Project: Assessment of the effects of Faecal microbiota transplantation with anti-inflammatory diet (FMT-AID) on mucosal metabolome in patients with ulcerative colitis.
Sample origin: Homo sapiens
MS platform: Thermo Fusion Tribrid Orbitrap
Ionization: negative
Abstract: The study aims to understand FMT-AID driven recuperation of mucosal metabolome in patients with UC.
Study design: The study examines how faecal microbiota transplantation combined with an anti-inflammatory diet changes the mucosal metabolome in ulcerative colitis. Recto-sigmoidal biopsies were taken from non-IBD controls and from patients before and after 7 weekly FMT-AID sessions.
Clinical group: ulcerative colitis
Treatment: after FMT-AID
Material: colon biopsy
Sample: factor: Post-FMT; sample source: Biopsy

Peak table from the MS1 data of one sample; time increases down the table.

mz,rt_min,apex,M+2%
400.184,4.21,1.1e4,-
446.906,4.21,9.8e3,-
174.002,4.21,8.8e3,-
102.933,4.21,8.8e3,-
175.061,4.21,8.5e3,-
194.990,4.21,8.3e3,-
381.142,4.21,7.8e3,-
326.088,4.24,3.2e4,-
196.986,4.24,2.8e4,-
257.914,4.24,2.8e4,-
457.206,4.24,2.1e4,-
218.982,4.24,1.8e4,-
289.886,4.24,1.4e4,-
212.998,4.24,1.4e4,-
361.173,4.24,1.2e4,-
181.037,4.24,1.2e4,-
285.062,4.24,1.2e4,-
177.957,4.24,9.5e3,-
286.908,4.24,7.7e3,-
306.938,4.24,7.1e3,-
171.947,4.24,6.6e3,-
265.120,4.27,6.1e4,-
433.123,4.27,5.4e4,-
486.221,4.27,2.8e4,-
331.163,4.27,1.8e4,-
373.173,4.27,1.6e4,-
280.938,4.27,1.2e4,-
489.571,4.27,1.1e4,-
399.200,4.27,9.5e3,-
497.569,4.27,9.3e3,-
195.051,4.27,6.3e3,-
329.183,4.30,3.5e4,-
495.185,4.30,2.0e4,-
154.975,4.30,1.5e4,-
971.456,4.30,1.5e4,-
205.035,4.30,1.5e4,-
332.147,4.30,1.4e4,-
438.163,4.30,1.2e4,-
187.061,4.30,1.2e4,-
354.106,4.30,1.1e4,-
376.086,4.30,1.1e4,-
458.237,4.30,9.8e3,-
176.952,4.30,8.3e3,-
261.055,4.33,6.4e4,-
337.044,4.33,4.1e4,-
358.977,4.33,2.0e4,-
422.987,4.33,1.9e4,-
458.190,4.33,1.8e4,-
355.125,4.33,1.6e4,-
360.141,4.33,1.4e4,-
375.189,4.33,1.2e4,-
159.030,4.33,8.5e3,-
381.036,4.33,6.4e3,-
129.019,4.36,9.9e4,-
300.047,4.36,7.6e4,-
245.114,4.36,6.0e4,-
431.076,4.36,5.0e4,-
351.056,4.36,4.9e4,-
316.152,4.36,4.9e4,-
263.997,4.36,4.3e4,-
445.120,4.36,3.2e4,-
161.082,4.36,3.1e4,-
310.002,4.36,3.1e4,-
138.987,4.36,2.8e4,-
360.072,4.36,2.5e4,-
176.039,4.36,2.4e4,-
147.045,4.36,2.1e4,-
616.091,4.36,2.1e4,-
246.994,4.36,2.0e4,-
402.200,4.36,1.8e4,-
272.125,4.36,1.8e4,-
313.998,4.36,1.6e4,-
158.046,4.36,1.6e4,-
102.020,4.36,1.5e4,-
402.976,4.36,1.5e4,-
536.211,4.36,1.5e4,-
376.982,4.36,1.4e4,-
481.091,4.36,1.4e4,-
479.190,4.36,1.3e4,-
472.078,4.36,1.3e4,-
423.988,4.36,1.2e4,-
353.021,4.36,1.1e4,-
497.992,4.36,8.5e3,-
355.000,4.39,8.8e4,-
362.017,4.39,8.8e4,-
376.119,4.39,5.0e4,-
213.125,4.39,4.3e4,-
312.003,4.39,3.9e4,-
244.130,4.39,3.3e4,-
238.913,4.39,3.1e4,-
430.005,4.39,3.1e4,-
542.061,4.39,2.5e4,-
249.049,4.39,2.5e4,-
368.034,4.39,2.3e4,-
318.010,4.39,2.2e4,-
351.005,4.39,2.1e4,-
496.055,4.39,2.0e4,-
220.007,4.39,1.9e4,-
426.069,4.39,1.9e4,-
414.200,4.39,1.8e4,-
